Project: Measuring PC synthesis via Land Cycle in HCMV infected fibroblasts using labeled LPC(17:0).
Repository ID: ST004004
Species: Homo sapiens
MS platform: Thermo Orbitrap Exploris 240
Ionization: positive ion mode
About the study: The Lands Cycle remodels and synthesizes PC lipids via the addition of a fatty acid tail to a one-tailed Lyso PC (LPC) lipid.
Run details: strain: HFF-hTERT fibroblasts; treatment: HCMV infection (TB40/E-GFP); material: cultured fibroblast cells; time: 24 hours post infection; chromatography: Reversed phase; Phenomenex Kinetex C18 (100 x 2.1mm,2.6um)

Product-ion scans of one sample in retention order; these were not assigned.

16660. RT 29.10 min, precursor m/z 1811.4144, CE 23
180.7035/23; 202.0777/100; 249.9286/29; 333.4293/29
439.3716/26; 698.2626/25; 1309.8580/31

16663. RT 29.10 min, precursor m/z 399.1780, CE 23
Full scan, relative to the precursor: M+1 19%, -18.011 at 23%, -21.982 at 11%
54.9943/3; 72.9250/2; 202.0782/12; 203.0818/3
399.1779/100

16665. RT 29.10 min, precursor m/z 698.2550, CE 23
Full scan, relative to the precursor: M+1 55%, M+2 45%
80.9480/25; 119.9535/24; 202.0781/100; 239.0961/32
295.1027/45; 369.1208/34

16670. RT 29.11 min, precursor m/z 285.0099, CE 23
61.0110/21; 101.9371/23; 202.0778/100; 257.2412/21

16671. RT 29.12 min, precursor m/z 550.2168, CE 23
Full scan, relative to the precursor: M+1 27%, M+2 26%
202.0778/100; 214.9524/20; 248.8426/22; 467.2537/22

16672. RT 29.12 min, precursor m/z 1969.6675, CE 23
186.2075/25; 202.0781/100; 252.9607/29; 289.1696/26
502.0910/28; 518.8899/28; 800.3671/28; 810.9448/30
871.4838/31; 1644.6768/29

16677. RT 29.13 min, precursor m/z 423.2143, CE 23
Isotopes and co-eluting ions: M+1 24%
115.9761/10; 161.1752/10; 202.0775/33; 207.8511/9
423.2135/100

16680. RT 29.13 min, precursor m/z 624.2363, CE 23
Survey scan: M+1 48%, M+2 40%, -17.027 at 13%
202.0777/100; 239.0949/23; 242.1305/21; 270.2318/21
270.3359/20; 571.1199/24

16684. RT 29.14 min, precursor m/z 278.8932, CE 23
111.9703/17; 118.8562/13; 131.9527/17; 202.0776/100
203.0813/20; 252.9467/15

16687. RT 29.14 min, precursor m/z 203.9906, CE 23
64.9814/13; 87.0713/14; 133.1546/13; 139.0054/14
163.2045/17; 202.0778/60; 203.9900/100

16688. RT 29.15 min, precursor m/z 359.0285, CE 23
53.9691/22; 63.9928/22; 80.0156/23; 88.9177/23
202.0777/100; 326.1061/26

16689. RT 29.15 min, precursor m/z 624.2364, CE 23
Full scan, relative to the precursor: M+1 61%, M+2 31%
202.0775/100; 292.3575/26; 349.4012/26; 468.0187/27
492.3014/30

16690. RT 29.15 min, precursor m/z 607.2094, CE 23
69.1272/30; 72.7983/30; 158.5925/34; 202.0782/100
289.4194/39; 309.5919/28; 410.1457/37

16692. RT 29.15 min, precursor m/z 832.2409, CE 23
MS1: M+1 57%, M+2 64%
202.0781/25; 221.0844/14; 231.1570/8; 239.0954/12
281.0518/15; 299.0615/31; 339.2814/7; 355.0702/100
359.0290/13; 429.0885/20

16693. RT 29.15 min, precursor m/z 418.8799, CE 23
55.5932/16; 131.8461/17; 200.6483/17; 202.0778/100
263.3911/18

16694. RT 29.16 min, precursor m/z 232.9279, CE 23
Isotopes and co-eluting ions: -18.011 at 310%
52.9975/21; 53.9900/21; 64.9285/20; 73.0804/25
88.9782/29; 192.0707/20; 202.0783/100

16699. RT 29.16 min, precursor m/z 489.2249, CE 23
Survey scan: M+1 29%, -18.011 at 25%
66.9100/8; 183.0388/10; 202.0781/41; 359.2184/8
489.2242/100

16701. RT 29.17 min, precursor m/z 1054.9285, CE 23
178.8564/38; 202.0780/100; 583.1333/34; 613.5327/40

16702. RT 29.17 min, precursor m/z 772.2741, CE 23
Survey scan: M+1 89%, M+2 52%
88.9423/21; 196.8759/24; 202.0772/100; 346.4030/22
356.1079/23; 440.8562/21

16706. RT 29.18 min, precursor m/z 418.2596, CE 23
105.8686/23; 122.0986/25; 202.0777/100; 245.2251/23
282.9040/23; 365.4412/23

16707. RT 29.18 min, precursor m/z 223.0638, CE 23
94.9945/13; 153.8882/11; 202.0776/62; 203.8987/13
223.0632/100

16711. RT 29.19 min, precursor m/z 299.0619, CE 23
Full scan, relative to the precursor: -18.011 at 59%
105.9079/18; 112.0363/15; 129.0547/22; 202.0779/100
212.1779/19

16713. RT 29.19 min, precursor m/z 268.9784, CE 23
52.9657/21; 192.2465/22; 202.0777/100; 203.0818/26
268.9771/29

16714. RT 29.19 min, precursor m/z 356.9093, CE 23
73.0466/28; 73.8933/27; 138.1157/28; 202.0776/100
228.0278/27; 287.0061/42; 294.2413/26; 313.9906/28

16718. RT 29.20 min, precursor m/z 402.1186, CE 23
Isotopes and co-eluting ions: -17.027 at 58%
52.4910/18; 54.2333/21; 62.2004/19; 66.7344/18
70.8510/18; 82.5071/18; 102.8019/18; 202.0777/100
206.8702/18; 208.7274/20

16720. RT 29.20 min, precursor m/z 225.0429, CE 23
70.0682/20; 86.9862/20; 202.0782/100; 225.0431/61

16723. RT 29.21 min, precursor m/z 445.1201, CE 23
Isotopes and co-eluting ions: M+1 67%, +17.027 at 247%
202.0778/100; 203.9315/25; 359.0285/51; 424.7730/26

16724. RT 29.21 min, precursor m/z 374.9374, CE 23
53.4972/25; 56.4974/26; 63.9411/28; 68.4061/24
91.4968/28; 127.2394/24; 150.7864/22; 171.9849/22
202.0777/100; 221.5960/24

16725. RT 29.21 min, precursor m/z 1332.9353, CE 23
171.8228/23; 202.0777/100; 472.1608/21; 688.5367/22
867.1247/28; 950.1672/22; 1026.3362/25; 1137.3927/24

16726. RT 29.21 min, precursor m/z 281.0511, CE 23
81.8816/19; 90.0501/23; 92.9081/19; 202.0774/100
